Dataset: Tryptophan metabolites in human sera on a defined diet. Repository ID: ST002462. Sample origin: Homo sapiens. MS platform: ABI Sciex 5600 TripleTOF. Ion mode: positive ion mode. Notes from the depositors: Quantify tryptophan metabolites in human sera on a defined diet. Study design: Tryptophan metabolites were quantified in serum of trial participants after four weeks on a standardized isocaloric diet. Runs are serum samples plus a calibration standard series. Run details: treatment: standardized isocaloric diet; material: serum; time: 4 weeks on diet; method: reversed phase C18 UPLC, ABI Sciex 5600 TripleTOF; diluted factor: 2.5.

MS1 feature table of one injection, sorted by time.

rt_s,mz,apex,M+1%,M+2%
39,110.018,1.8e3,-,-
44,130.098,1.6e3,-,-
44,147.127,1.4e3,-,-
44,200.062,1.1e3,-,-
44,288.956,9.6e2,-,-
48,463.085,9.6e2,-,-
51,226.977,6.6e4,4,2
51,430.968,5.6e4,-,-
51,158.980,3.9e4,2,1
51,362.971,3.4e4,-,-
51,90.984,1.5e4,1,1
51,170.110,1.1e3,13,-
53,294.974,4.2e3,7,2
53,219.107,2.5e3,13,-
53,174.956,2.3e3,5,10
53,327.091,2.2e3,-,-
53,106.960,1.7e3,-,-
53,355.102,1.1e3,-,-
58,203.073,1.5e5,13,-
58,118.096,4.6e4,-,-
58,162.128,3.5e4,-,-
58,140.081,2.9e4,-,-
58,114.076,1.3e4,-,-
58,104.115,5.4e3,-,-
58,241.058,1.7e3,-,-
58,219.051,1.1e3,-,-
60,116.081,1.5e4,-,-
60,61.043,9.8e3,-,-
60,258.140,7.1e3,-,-
60,245.102,4.5e3,-,-
60,70.070,3.7e3,-,-
60,166.101,3.5e3,-,-
60,325.152,2.4e3,-,-
60,284.113,1.9e3,-,-
60,126.034,1.6e3,-,-
62,72.086,1.2e4,-,-
62,414.097,2.7e3,-,-
62,163.076,1.3e3,-,-
65,229.180,4.3e3,-,-
65,294.039,4.0e3,-,-
65,130.098,2.7e3,-,-
65,187.078,2.0e3,-,-
65,234.009,1.9e3,-,-
65,241.182,1.3e3,18,-
67,219.121,1.2e3,-,-
69,79.027,6.0e4,-,-
69,262.159,1.0e4,-,-
69,64.002,8.8e3,-,-
69,54.012,3.7e3,-,-
74,190.164,1.9e3,-,-
74,197.076,1.6e3,-,-
74,113.045,1.2e3,-,-
74,230.184,1.2e3,-,-
76,86.103,1.0e4,-,-
97,130.062,1.5e3,-,-
99,276.177,1.6e3,18,-
99,294.190,1.5e3,11,-
106,86.067,2.1e3,7,-
113,155.097,3.2e3,-,-
113,128.082,3.2e3,-,-
113,153.081,2.3e3,7,-
113,109.086,1.8e3,12,-
113,129.082,1.2e3,-,-
129,192.086,1.1e3,-,-
129,209.115,9.9e2,-,-
140,120.092,4.6e4,15,-
140,166.103,4.2e4,17,2
140,103.063,3.8e3,-,-
140,149.074,2.7e3,17,-
140,131.062,2.2e3,16,-
140,107.058,1.0e3,-,-
147,247.157,1.2e3,-,-
150,167.074,2.6e3,-,-
163,328.180,1.6e3,-,-
163,310.167,1.2e3,-,-
166,100.084,1.8e3,-,-
173,87.087,4.1e3,-,-
173,204.030,1.5e3,-,-
173,69.074,1.3e3,-,-
182,188.090,8.4e4,23,-
182,205.119,3.7e4,-,-
182,146.074,6.7e3,14,-
182,118.076,2.7e3,-,-
186,217.129,1.8e3,19,-
186,408.287,1.0e3,-,-
191,246.197,1.8e3,-,-
193,185.100,1.2e3,-,-
193,225.098,1.1e3,-,-
203,185.148,6.4e3,-,-
205,352.355,2.8e3,-,-
205,79.027,1.7e3,-,-
205,353.360,1.2e3,-,-
209,181.091,2.1e4,-,-
219,472.745,1.4e3,-,-
221,100.084,1.8e3,-,-
223,261.164,9.2e2,-,-
228,164.087,9.0e2,-,-
230,239.115,1.4e3,-,-
230,114.101,1.2e3,-,-
237,247.172,4.2e3,-,-
